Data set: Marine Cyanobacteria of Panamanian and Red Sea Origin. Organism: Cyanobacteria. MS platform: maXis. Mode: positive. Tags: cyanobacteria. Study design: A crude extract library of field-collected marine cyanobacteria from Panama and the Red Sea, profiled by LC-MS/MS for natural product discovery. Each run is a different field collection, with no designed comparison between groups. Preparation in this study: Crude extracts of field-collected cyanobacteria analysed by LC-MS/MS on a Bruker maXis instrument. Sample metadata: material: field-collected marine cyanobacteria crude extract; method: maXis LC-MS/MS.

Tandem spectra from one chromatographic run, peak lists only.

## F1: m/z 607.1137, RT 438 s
184.0428 999
182.0266 964
607.1085 957
200.0362 864
166.0310 468
424.0745 170
185.0446 166
426.0709 159
183.0304 113
589.1025 104

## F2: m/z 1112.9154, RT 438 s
567.9500 999
569.9456 900
565.9525 509
571.9452 400
531.9709 341
568.9448 266
495.9934 235
566.9531 160
570.9483 154
533.9672 153

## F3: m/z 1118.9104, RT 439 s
569.9452 999
571.9443 651
567.9509 552
568.9542 341
570.9505 221
573.9423 215
572.9476 213
531.9771 194
535.9620 193
533.9690 190

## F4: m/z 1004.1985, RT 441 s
459.2342 999
399.2140 464
339.1917 331
460.2401 285
311.1915 155
400.2192 150
569.9406 125
565.9470 99
340.1967 94
567.9612 94

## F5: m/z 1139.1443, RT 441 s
594.1760 999
592.1777 940
593.1804 294
595.1808 279
596.1724 200
597.1813 81
133.1111 42
598.1760 41

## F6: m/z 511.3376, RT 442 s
511.3347 999
203.1533 505
105.0697 146
502.3239 118
140.0579 110
107.0846 105
209.0836 101
204.1583 99
509.3349 95
340.6941 76

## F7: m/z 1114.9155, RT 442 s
567.9503 999
569.9471 905
565.9508 441
571.9443 370
531.9725 350
568.9507 321
533.9692 226
495.9958 191
570.9489 178
493.9990 162

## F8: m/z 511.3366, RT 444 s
511.3348 999
203.1527 440
502.8265 136
283.2215 135
502.3375 133
105.0717 118
204.1564 104
186.1281 93
509.3840 88
270.2052 75

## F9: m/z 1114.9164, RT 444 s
567.9507 999
569.9470 922
565.9525 412
571.9450 404
531.9725 309
533.9715 268
568.9532 258
570.9484 181
529.9778 157
495.9951 144

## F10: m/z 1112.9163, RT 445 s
567.9514 999
569.9476 664
565.9534 444
531.9739 233
568.9529 211
571.9456 185
495.9968 172
533.9705 144
529.9760 130
570.9483 122

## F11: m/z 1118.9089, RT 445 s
569.9472 999
567.9509 642
571.9453 606
531.9742 262
533.9714 244
570.9507 224
568.9532 192
573.9416 189
535.9682 142
572.9452 135

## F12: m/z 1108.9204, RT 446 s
567.9510 999
565.9531 739
569.9473 471
531.9730 330
529.9779 193
568.9527 175
493.9998 164
495.9973 154
566.9543 118
533.9696 71

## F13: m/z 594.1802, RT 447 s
594.1764 999
592.1794 516
179.1071 92
98.9889 80
426.6753 80
591.9131 80
143.0648 63
574.3987 55
203.1521 52
375.1950 52

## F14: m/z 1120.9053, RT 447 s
571.9445 999
569.9478 987
567.9520 537
573.9405 471
570.9500 343
533.9703 326
572.9500 273
568.9532 232
531.9729 223
535.9681 195

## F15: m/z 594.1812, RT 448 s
592.1793 999
594.1792 902
105.0671 70
476.2796 69
591.4311 69
112.0181 67
247.2035 67
227.2126 65
574.4037 52
223.0439 50

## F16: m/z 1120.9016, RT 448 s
569.9483 999
571.9434 629
567.9480 497
573.9437 383
570.9482 233
572.9462 156
535.9686 154
531.9786 139
497.9908 137
497.0103 109

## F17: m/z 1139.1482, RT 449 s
594.1779 999
592.1786 581
593.1799 304
595.1791 198
596.1745 192

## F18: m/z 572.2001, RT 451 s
210.1490 999
554.1843 760
572.1956 689
552.1866 444
570.1983 414
175.1083 386
193.1228 342
192.1370 336
556.1876 310
211.1301 190

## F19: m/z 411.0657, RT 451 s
411.0624 999
254.9920 930
252.9939 843
409.0635 716
140.0523 386
189.0257 385
153.0453 372
256.9908 350
181.0442 320
145.0642 304

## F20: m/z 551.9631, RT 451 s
549.9622 999
143.0627 692
189.9777 545
112.0213 472
191.9734 396
548.9673 188
379.9086 176
551.9591 169
153.9992 166
144.0673 165

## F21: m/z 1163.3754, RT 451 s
594.1755 999
592.1783 651
593.1851 463
595.1785 308
596.1730 300
567.9413 100
1163.3613 99
598.1804 50

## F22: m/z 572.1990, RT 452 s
210.1492 999
572.1956 723
570.1945 498
554.1823 410
192.1375 370
552.1879 289
556.1810 272
175.1107 259
151.1101 178
555.1858 175

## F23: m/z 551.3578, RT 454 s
551.3549 999
143.0630 248
547.9675 198
112.0213 140
189.9770 128
191.9722 121
465.2524 83
154.0048 78
199.0929 78
379.9215 77

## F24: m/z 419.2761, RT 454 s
419.2726 999
293.1396 170
228.2118 124
203.1517 107
255.1844 96
142.0585 87
171.0628 81
390.8925 81
333.1689 69
417.2617 64

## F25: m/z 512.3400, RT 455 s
203.1527 999
512.3398 667
204.1570 364
510.3247 357
385.2431 299
498.2738 244
105.0680 196
135.0779 196
109.0653 185
502.3344 185

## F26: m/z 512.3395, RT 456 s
203.1534 999
512.3373 605
510.3248 588
105.0682 480
509.3293 289
510.8281 286
204.1516 278
269.2033 265
283.2138 226
205.1309 179

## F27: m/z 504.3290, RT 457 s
504.3282 999
485.3488 498
502.3684 463
359.2155 347
203.1546 303
269.1938 265
486.3464 260
501.2675 249
421.2246 222
354.2169 203

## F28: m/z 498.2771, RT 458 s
498.2735 999
205.1201 356
478.2887 204
194.1521 105
495.3127 98
223.1343 91
210.1507 90
494.8558 74
192.1354 68
269.2010 68

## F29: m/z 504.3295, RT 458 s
504.3260 999
203.1550 301
269.2010 288
105.0669 197
155.0678 197
502.3171 191
247.2054 175
501.4028 173
502.3711 173
149.1008 129

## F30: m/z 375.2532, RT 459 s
375.2512 999
342.2268 98
140.0578 87
129.0694 68
372.7066 67
112.0219 62
147.1168 61
298.0808 61
335.0933 61
105.0712 45
